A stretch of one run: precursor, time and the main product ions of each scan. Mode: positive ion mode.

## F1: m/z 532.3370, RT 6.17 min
83.050 <10.7>, 101.060 <7.1>, 103.076 <29.6>, 111.044 <34.0>, 123.081 <37.1>, 129.055 <12.2>, 147.101 <8.5>, 155.070 <100.0>, 156.074 <7.9>, 173.081 <47.8>, 193.061 <23.0>, 200.104 <8.4>, 208.102 <19.3>, 217.107 <27.4>, 261.133 <6.9>, 297.123 <9.3>, 308.154 <6.9>, 315.134 <15.9>, 316.152 <5.9>, 389.180 <8.5>, 411.227 <26.8>, 412.230 <7.9>

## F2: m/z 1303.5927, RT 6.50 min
84.054 <2.1>, 95.924 <2.6>, 105.050 <2.2>, 111.045 <3.0>, 155.070 <27.2>, 156.075 <4.3>, 173.082 <4.4>, 217.109 <4.9>, 492.441 <2.8>, 762.735 <2.6>, 825.070 <2.9>, 910.851 <2.9>, 1303.593 <100.0>

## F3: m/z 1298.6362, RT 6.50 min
83.050 <7.8>, 101.060 <4.0>, 111.044 <22.6>, 127.075 <4.8>, 129.055 <7.6>, 155.070 <100.0>, 156.074 <7.5>, 173.081 <30.5>, 217.107 <21.4>, 389.180 <4.7>

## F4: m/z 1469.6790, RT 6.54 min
83.050 <8.0>, 111.044 <17.9>, 127.075 <5.2>, 129.055 <5.5>, 155.070 <100.0>, 156.073 <6.8>, 173.081 <23.0>, 217.107 <18.2>

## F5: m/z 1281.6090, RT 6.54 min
83.050 <9.4>, 103.076 <5.4>, 111.044 <22.1>, 127.075 <5.3>, 129.055 <8.4>, 155.070 <100.0>, 156.073 <6.9>, 173.081 <32.3>, 217.107 <20.2>, 389.180 <4.7>

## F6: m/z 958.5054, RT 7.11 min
89.060 <7.9>, 103.076 <87.2>, 104.079 <4.4>, 111.044 <5.4>, 133.086 <4.1>, 147.047 <5.3>, 147.101 <17.4>, 155.070 <18.3>, 173.081 <5.3>, 217.107 <4.8>, 268.978 <5.5>, 283.030 <19.9>, 284.030 <5.1>, 285.009 <23.7>, 286.010 <6.4>, 297.046 <100.0>, 298.046 <28.1>, 299.043 <8.6>, 301.040 <5.8>, 303.019 <5.1>, 309.044 <4.1>

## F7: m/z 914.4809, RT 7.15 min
89.060 <8.5>, 103.076 <81.4>, 104.079 <4.2>, 111.044 <6.2>, 147.047 <5.9>, 147.101 <15.4>, 155.070 <21.7>, 173.081 <5.2>, 217.107 <4.4>, 268.978 <5.0>, 283.030 <18.6>, 284.030 <4.4>, 285.009 <20.1>, 286.010 <5.1>, 297.046 <100.0>, 298.046 <25.9>, 299.042 <8.2>, 301.041 <5.0>, 303.019 <4.4>, 341.072 <4.5>

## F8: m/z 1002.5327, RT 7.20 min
89.060 <10.4>, 103.076 <92.1>, 111.044 <4.7>, 133.086 <6.3>, 147.047 <7.0>, 147.101 <19.6>, 155.070 <20.2>, 173.081 <4.9>, 217.107 <5.0>, 268.978 <7.2>, 283.030 <24.1>, 284.030 <5.4>, 285.009 <28.9>, 286.010 <7.8>, 297.046 <100.0>, 298.046 <27.0>, 299.043 <7.1>, 301.041 <7.2>, 303.019 <5.6>, 309.044 <4.5>, 341.072 <4.7>

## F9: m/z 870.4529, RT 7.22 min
89.060 <7.0>, 103.076 <75.3>, 133.086 <4.1>, 147.047 <4.0>, 147.101 <14.3>, 155.070 <9.5>, 268.978 <4.3>, 283.030 <18.5>, 284.030 <5.0>, 285.009 <17.3>, 286.010 <4.4>, 297.046 <100.0>, 298.046 <26.5>, 299.043 <7.4>, 301.041 <5.6>, 341.071 <4.5>

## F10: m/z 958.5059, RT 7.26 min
89.060 <9.2>, 103.076 <89.1>, 104.079 <4.6>, 111.044 <4.6>, 147.047 <6.9>, 147.101 <20.1>, 155.070 <21.8>, 173.081 <5.3>, 217.107 <5.7>, 268.977 <6.4>, 283.030 <23.3>, 284.030 <6.2>, 285.009 <24.3>, 286.010 <5.0>, 297.046 <100.0>, 298.046 <25.8>, 299.043 <8.3>, 301.040 <7.0>, 303.018 <5.4>, 309.046 <4.3>, 341.072 <5.0>

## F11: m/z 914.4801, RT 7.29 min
89.060 <7.9>, 103.076 <79.6>, 133.086 <4.2>, 147.047 <4.3>, 147.101 <15.4>, 155.070 <7.0>, 268.978 <6.1>, 283.030 <21.4>, 284.030 <5.7>, 285.009 <23.2>, 285.044 <4.0>, 286.010 <5.3>, 297.046 <100.0>, 298.046 <26.7>, 299.043 <7.1>, 301.040 <4.8>, 303.020 <4.1>, 309.046 <4.4>

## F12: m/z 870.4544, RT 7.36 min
83.050 <5.0>, 89.060 <8.1>, 103.076 <80.0>, 104.079 <4.0>, 111.044 <11.3>, 133.086 <4.4>, 147.047 <5.2>, 147.101 <16.2>, 155.070 <47.5>, 156.074 <4.2>, 173.081 <12.2>, 208.102 <5.0>, 217.107 <11.6>, 268.978 <4.5>, 283.030 <19.8>, 284.030 <4.6>, 285.009 <19.1>, 286.010 <5.1>, 297.046 <100.0>, 298.046 <28.1>, 299.043 <7.9>, 301.040 <6.1>

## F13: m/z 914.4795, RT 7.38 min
89.060 <11.1>, 95.016 <5.3>, 103.076 <100.0>, 104.079 <4.9>, 133.086 <6.6>, 147.047 <6.6>, 147.101 <19.5>, 155.070 <6.5>, 193.097 <4.4>, 268.978 <4.9>, 283.030 <19.7>, 284.029 <4.7>, 285.009 <18.5>, 285.045 <4.8>, 286.009 <5.0>, 297.046 <97.9>, 298.046 <25.1>, 299.044 <6.2>, 301.040 <5.6>, 309.047 <4.0>, 341.072 <5.2>

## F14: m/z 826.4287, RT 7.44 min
89.060 <8.1>, 103.076 <86.2>, 104.079 <4.9>, 133.086 <4.3>, 147.047 <5.7>, 147.101 <16.9>, 155.070 <4.7>, 268.978 <4.2>, 283.030 <18.9>, 284.031 <4.2>, 285.009 <16.1>, 297.046 <100.0>, 298.046 <27.0>, 299.042 <9.3>, 301.040 <5.4>, 303.018 <4.0>, 341.071 <4.7>

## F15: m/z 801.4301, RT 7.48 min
87.044 <1.1>, 95.016 <1.5>, 103.076 <19.0>, 104.080 <1.8>, 117.092 <0.9>, 133.086 <1.9>, 147.047 <1.5>, 147.101 <3.9>, 155.070 <2.2>, 173.083 <0.8>, 217.110 <1.0>, 281.247 <1.3>, 801.427 <100.0>

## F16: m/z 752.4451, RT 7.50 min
87.044 <4.4>, 89.060 <11.7>, 103.076 <100.0>, 104.079 <4.8>, 115.075 <4.9>, 133.086 <6.1>, 147.047 <10.8>, 147.101 <24.9>, 159.101 <4.1>, 191.073 <4.7>, 207.086 <4.9>, 221.084 <7.0>, 239.095 <33.7>, 240.095 <7.0>, 752.445 <5.9>

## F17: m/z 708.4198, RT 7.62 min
89.060 <8.9>, 103.076 <100.0>, 104.079 <5.2>, 115.075 <4.4>, 133.086 <5.2>, 147.047 <11.8>, 147.101 <25.2>, 159.101 <4.0>, 191.073 <5.0>, 207.087 <5.0>, 221.084 <6.2>, 239.095 <29.0>, 240.095 <6.8>, 251.112 <5.2>, 708.419 <7.1>

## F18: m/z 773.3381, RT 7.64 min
87.045 <1.4>, 89.060 <5.7>, 91.058 <2.5>, 95.016 <2.8>, 103.076 <34.4>, 104.079 <2.6>, 133.086 <2.7>, 147.047 <3.4>, 147.101 <7.8>, 155.070 <3.4>, 301.060 <5.2>, 302.059 <5.6>, 303.056 <6.5>, 304.063 <1.5>, 344.976 <2.6>, 359.034 <1.6>, 773.340 <100.0>

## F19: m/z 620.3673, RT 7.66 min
89.060 <6.0>, 103.076 <100.0>, 104.079 <5.1>, 147.047 <11.1>, 147.101 <27.0>, 159.101 <4.2>, 181.071 <6.3>, 191.073 <4.6>, 207.087 <9.8>, 221.084 <4.4>, 239.095 <19.7>, 240.095 <4.5>, 251.113 <8.9>, 620.367 <5.7>

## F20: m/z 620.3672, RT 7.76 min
89.060 <6.1>, 103.076 <100.0>, 104.079 <5.7>, 147.047 <11.3>, 147.101 <26.8>, 159.102 <4.1>, 181.071 <6.2>, 191.073 <4.8>, 207.087 <10.0>, 221.084 <5.2>, 239.095 <23.5>, 240.096 <4.9>, 251.113 <8.1>, 620.367 <7.0>

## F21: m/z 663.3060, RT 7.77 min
89.060 <13.6>, 91.058 <4.1>, 103.076 <69.6>, 133.086 <8.4>, 147.047 <6.7>, 147.101 <17.1>, 221.084 <6.0>, 239.095 <31.1>, 281.050 <6.7>, 283.029 <6.5>, 299.061 <100.0>, 300.062 <30.2>, 301.059 <12.0>

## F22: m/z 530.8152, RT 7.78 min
89.060 <6.0>, 91.058 <4.1>, 95.016 <4.2>, 103.076 <100.0>, 104.079 <6.3>, 147.047 <5.0>, 147.101 <29.5>, 181.071 <9.9>, 207.087 <18.4>, 239.095 <11.7>, 251.113 <5.8>

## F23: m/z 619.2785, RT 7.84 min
89.060 <12.3>, 91.058 <5.5>, 103.076 <60.0>, 133.086 <6.8>, 147.047 <6.1>, 147.101 <14.3>, 221.084 <6.4>, 239.095 <31.2>, 281.050 <6.6>, 283.029 <7.4>, 299.061 <100.0>, 300.062 <30.6>, 301.059 <10.9>

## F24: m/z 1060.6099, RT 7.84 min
103.076 <100.0>, 104.079 <4.2>, 147.047 <6.8>, 147.101 <24.9>, 181.071 <7.1>, 207.087 <8.4>, 225.043 <10.5>, 251.113 <5.7>

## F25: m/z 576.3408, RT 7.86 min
89.060 <15.6>, 91.058 <4.1>, 103.076 <100.0>, 104.079 <6.0>, 133.086 <9.2>, 147.047 <5.0>, 147.101 <25.2>, 181.071 <7.7>, 207.086 <13.7>, 221.084 <6.3>, 239.095 <29.6>, 240.095 <7.0>, 251.113 <8.9>, 299.061 <22.1>, 300.062 <21.6>, 301.059 <15.3>, 309.278 <15.4>

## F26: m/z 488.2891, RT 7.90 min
103.076 <100.0>, 104.079 <6.1>, 147.101 <24.4>, 181.071 <10.3>, 207.087 <8.9>, 239.095 <10.5>, 251.113 <16.1>

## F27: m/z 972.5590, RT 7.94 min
103.076 <100.0>, 104.079 <4.4>, 147.047 <5.3>, 147.101 <25.7>, 181.071 <8.1>, 207.087 <10.7>, 225.043 <8.7>, 251.113 <6.9>

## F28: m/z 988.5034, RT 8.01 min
89.060 <5.8>, 91.058 <10.6>, 103.076 <100.0>, 104.079 <4.9>, 107.053 <12.5>, 133.068 <5.9>, 147.047 <4.6>, 147.101 <20.5>, 285.010 <6.6>, 359.028 <12.8>, 371.064 <52.3>, 372.065 <16.9>, 373.062 <5.7>, 383.064 <4.6>

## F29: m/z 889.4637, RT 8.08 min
89.061 <10.4>, 95.016 <5.4>, 103.076 <88.5>, 104.079 <5.1>, 133.086 <5.7>, 147.047 <6.9>, 147.101 <20.5>, 212.047 <5.0>, 225.043 <4.0>, 889.460 <100.0>

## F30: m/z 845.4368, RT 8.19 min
87.045 <4.1>, 89.060 <12.7>, 95.017 <5.8>, 103.076 <87.6>, 104.080 <4.8>, 133.086 <5.4>, 147.049 <7.0>, 147.101 <18.6>, 225.043 <4.3>, 845.434 <100.0>

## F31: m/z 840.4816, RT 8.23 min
89.060 <4.9>, 103.076 <100.0>, 104.079 <5.0>, 147.047 <4.2>, 147.101 <22.2>, 181.071 <4.3>, 207.087 <5.2>, 225.043 <10.1>, 311.098 <6.9>

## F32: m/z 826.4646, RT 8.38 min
87.045 <4.4>, 89.060 <9.9>, 91.058 <4.7>, 103.076 <100.0>, 104.079 <4.5>, 115.075 <4.2>, 133.086 <5.2>, 147.047 <9.9>, 147.101 <25.4>, 191.073 <4.4>, 225.043 <32.2>, 226.043 <6.1>, 227.022 <5.8>, 237.079 <5.9>

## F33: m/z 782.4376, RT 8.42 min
89.060 <8.4>, 91.058 <4.7>, 103.076 <100.0>, 104.079 <4.8>, 133.086 <4.8>, 147.047 <10.5>, 147.101 <23.6>, 191.073 <4.4>, 225.043 <30.0>, 226.043 <5.6>, 227.022 <5.2>, 237.079 <6.8>, 782.438 <4.5>

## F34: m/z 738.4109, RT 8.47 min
89.060 <8.3>, 91.058 <4.2>, 95.016 <4.8>, 103.076 <100.0>, 104.079 <5.1>, 133.086 <4.7>, 147.047 <11.7>, 147.101 <22.3>, 225.043 <26.5>, 226.043 <5.0>, 227.022 <4.1>, 237.079 <7.9>

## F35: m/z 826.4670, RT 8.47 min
87.045 <4.3>, 89.060 <11.2>, 91.058 <6.6>, 103.076 <100.0>, 104.079 <5.0>, 117.091 <4.1>, 133.086 <5.6>, 147.047 <10.8>, 147.101 <25.8>, 191.073 <4.2>, 225.043 <30.9>, 226.043 <5.3>, 227.022 <5.8>, 237.079 <5.8>

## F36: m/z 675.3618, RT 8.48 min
89.060 <8.2>, 95.016 <6.8>, 103.076 <100.0>, 104.080 <5.1>, 117.091 <4.5>, 133.086 <4.2>, 147.047 <11.0>, 147.101 <24.9>, 225.043 <4.9>, 237.079 <10.2>, 249.079 <4.1>

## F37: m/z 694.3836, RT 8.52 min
89.060 <8.2>, 91.058 <5.0>, 95.016 <4.6>, 103.076 <100.0>, 104.079 <4.9>, 133.086 <4.8>, 147.047 <10.4>, 147.101 <25.6>, 225.043 <20.3>, 237.079 <10.3>

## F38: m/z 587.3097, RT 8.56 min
89.060 <6.8>, 91.058 <4.7>, 95.016 <7.2>, 103.076 <100.0>, 104.080 <5.1>, 147.047 <13.8>, 147.101 <17.5>, 191.073 <4.3>, 195.050 <4.2>, 223.063 <4.1>, 225.043 <8.9>, 237.079 <26.2>, 238.080 <5.8>, 249.079 <8.4>, 255.090 <4.7>

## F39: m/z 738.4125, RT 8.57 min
89.060 <6.4>, 91.058 <4.2>, 103.076 <100.0>, 104.079 <5.1>, 147.047 <11.9>, 147.101 <23.2>, 191.073 <4.6>, 225.043 <26.3>, 226.043 <4.8>, 227.022 <4.1>, 237.079 <8.3>, 738.411 <5.0>

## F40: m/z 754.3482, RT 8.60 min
89.060 <8.1>, 91.058 <41.7>, 103.076 <49.2>, 133.086 <5.3>, 147.101 <13.1>, 268.978 <9.5>, 285.009 <48.5>, 286.009 <11.9>, 303.020 <7.0>, 309.278 <10.7>, 355.069 <100.0>, 356.070 <37.8>, 357.068 <11.7>, 373.080 <12.8>, 374.081 <5.1>

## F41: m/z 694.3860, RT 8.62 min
89.060 <4.4>, 91.058 <4.2>, 103.076 <100.0>, 104.079 <4.9>, 147.047 <11.5>, 147.101 <26.7>, 191.073 <4.1>, 207.087 <4.8>, 225.043 <25.9>, 226.043 <4.6>, 227.021 <4.2>, 237.079 <11.5>, 251.112 <4.2>, 255.089 <5.3>, 281.105 <4.0>, 694.385 <5.1>

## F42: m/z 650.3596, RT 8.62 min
103.076 <100.0>, 104.079 <5.1>, 147.101 <23.8>, 181.071 <4.3>, 207.087 <7.0>, 225.043 <19.8>, 237.079 <14.8>, 251.113 <4.4>, 255.089 <6.2>, 281.105 <5.4>

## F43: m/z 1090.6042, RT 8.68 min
103.076 <100.0>, 104.079 <4.6>, 147.047 <5.7>, 147.101 <24.4>, 181.071 <5.5>, 207.087 <6.1>, 225.043 <4.1>, 237.079 <6.7>, 299.061 <10.3>

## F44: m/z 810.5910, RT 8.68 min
89.060 <11.6>, 103.076 <100.0>, 104.079 <5.3>, 117.091 <6.2>, 133.086 <7.4>, 147.101 <30.4>

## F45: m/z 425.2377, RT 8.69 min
103.076 <100.0>, 104.080 <5.5>, 147.103 <12.7>, 163.063 <9.4>, 167.055 <8.3>, 181.071 <23.8>, 207.087 <13.0>

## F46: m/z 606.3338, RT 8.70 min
103.076 <100.0>, 104.079 <5.0>, 147.101 <29.0>, 181.071 <6.4>, 207.086 <9.7>, 225.043 <16.8>, 237.079 <18.4>, 255.089 <7.1>, 281.105 <7.0>

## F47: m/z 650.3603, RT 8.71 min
89.060 <4.7>, 91.058 <6.3>, 103.076 <100.0>, 104.079 <5.0>, 147.101 <24.4>, 207.087 <6.2>, 225.043 <21.9>, 237.079 <12.6>, 251.112 <4.9>, 255.089 <6.1>, 281.105 <5.3>

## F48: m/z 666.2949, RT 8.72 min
89.060 <7.6>, 91.058 <45.4>, 103.076 <50.2>, 133.068 <4.7>, 147.101 <13.1>, 268.978 <10.0>, 285.009 <47.9>, 286.009 <12.5>, 287.008 <4.6>, 303.020 <8.0>, 309.278 <90.2>, 310.282 <20.3>, 355.070 <100.0>, 356.070 <39.9>, 357.068 <16.6>, 373.080 <14.2>, 374.080 <5.3>

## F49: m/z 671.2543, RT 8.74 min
89.060 <6.7>, 91.058 <3.5>, 95.016 <4.4>, 103.076 <39.1>, 104.079 <2.9>, 133.086 <3.8>, 145.070 <1.9>, 147.047 <4.8>, 147.102 <8.1>, 167.057 <1.6>, 225.043 <2.7>, 285.009 <1.8>, 299.062 <2.1>, 359.074 <1.7>, 671.254 <100.0>

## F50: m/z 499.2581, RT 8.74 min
91.058 <4.0>, 95.016 <4.0>, 103.076 <100.0>, 104.079 <5.4>, 147.101 <15.9>, 223.064 <7.7>, 225.042 <10.6>, 237.079 <44.1>, 238.080 <9.1>, 249.079 <6.0>, 255.090 <5.7>, 299.061 <8.2>

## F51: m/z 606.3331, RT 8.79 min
89.060 <7.1>, 91.058 <14.1>, 103.076 <100.0>, 104.079 <5.1>, 147.047 <5.7>, 147.101 <28.1>, 181.071 <5.8>, 207.087 <8.0>, 225.043 <24.6>, 226.043 <5.9>, 227.025 <4.8>, 237.079 <14.3>, 255.089 <5.3>, 281.106 <4.9>, 285.009 <5.3>, 309.278 <12.5>, 310.282 <5.5>, 355.069 <5.0>, 356.070 <5.5>, 357.068 <4.4>

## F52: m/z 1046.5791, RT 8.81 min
89.060 <4.6>, 103.076 <100.0>, 104.079 <4.0>, 147.047 <4.9>, 147.101 <21.1>, 181.071 <4.9>, 237.079 <5.5>, 299.061 <15.8>, 300.062 <4.3>

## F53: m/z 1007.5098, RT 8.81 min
89.061 <12.8>, 95.016 <7.7>, 103.076 <95.4>, 104.080 <7.7>, 133.088 <4.7>, 147.047 <6.8>, 147.101 <18.0>, 225.043 <5.8>, 1007.506 <100.0>

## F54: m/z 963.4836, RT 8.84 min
87.045 <3.8>, 89.060 <8.8>, 95.016 <6.7>, 103.076 <88.1>, 104.079 <5.2>, 133.086 <5.9>, 147.047 <6.5>, 147.101 <18.9>, 225.043 <5.0>, 963.480 <100.0>

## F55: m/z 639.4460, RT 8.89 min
103.076 <10.1>, 359.204 <100.0>, 360.207 <19.2>, 639.444 <16.9>

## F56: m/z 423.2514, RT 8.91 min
103.076 <45.7>, 116.972 <27.1>, 116.985 <23.1>, 145.016 <20.7>, 158.995 <22.4>, 173.011 <48.5>, 174.990 <67.3>, 177.008 <41.1>, 185.010 <22.1>, 187.029 <23.9>, 189.006 <79.3>, 191.004 <20.3>, 191.024 <19.4>, 203.021 <29.6>, 341.198 <27.9>, 359.209 <100.0>, 360.212 <24.5>, 361.204 <31.1>, 377.220 <70.4>, 378.223 <19.3>, 379.215 <20.0>, 395.230 <20.6>

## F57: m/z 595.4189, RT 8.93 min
103.076 <6.3>, 315.177 <100.0>, 316.181 <17.7>, 595.418 <15.8>

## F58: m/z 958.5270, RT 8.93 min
89.060 <4.9>, 103.076 <100.0>, 104.080 <4.7>, 147.047 <5.1>, 147.101 <20.4>, 181.071 <5.0>, 225.043 <4.5>, 237.079 <5.0>, 299.061 <14.6>

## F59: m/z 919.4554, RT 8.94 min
89.060 <9.8>, 91.058 <4.6>, 95.016 <6.3>, 103.076 <100.0>, 104.079 <5.7>, 133.086 <6.3>, 147.047 <8.3>, 147.101 <20.6>, 225.043 <5.1>, 919.454 <76.5>

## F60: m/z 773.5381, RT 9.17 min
103.076 <25.3>, 147.101 <5.0>, 491.282 <100.0>, 492.285 <25.9>, 773.538 <14.5>

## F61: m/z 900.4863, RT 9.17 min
87.045 <4.2>, 89.060 <9.9>, 103.076 <100.0>, 104.079 <4.9>, 133.086 <5.3>, 147.047 <10.2>, 147.101 <24.0>, 149.045 <5.5>, 167.055 <18.0>, 225.043 <5.7>, 237.079 <4.1>, 299.061 <19.7>, 300.062 <5.3>

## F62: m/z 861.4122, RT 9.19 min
87.045 <2.4>, 89.060 <6.7>, 95.016 <3.5>, 103.076 <52.0>, 104.079 <4.1>, 133.086 <4.1>, 147.047 <4.8>, 147.101 <11.6>, 225.042 <2.5>, 579.334 <4.8>, 861.412 <100.0>

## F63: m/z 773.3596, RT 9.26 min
87.044 <1.5>, 89.060 <3.4>, 95.016 <2.9>, 103.076 <33.3>, 104.079 <2.5>, 133.086 <2.1>, 147.047 <3.6>, 147.101 <7.6>, 167.055 <1.4>, 225.042 <1.4>, 299.061 <1.4>, 491.282 <9.9>, 492.284 <2.3>, 773.360 <100.0>

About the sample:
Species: Homo sapiens
MS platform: Q Exactive
Study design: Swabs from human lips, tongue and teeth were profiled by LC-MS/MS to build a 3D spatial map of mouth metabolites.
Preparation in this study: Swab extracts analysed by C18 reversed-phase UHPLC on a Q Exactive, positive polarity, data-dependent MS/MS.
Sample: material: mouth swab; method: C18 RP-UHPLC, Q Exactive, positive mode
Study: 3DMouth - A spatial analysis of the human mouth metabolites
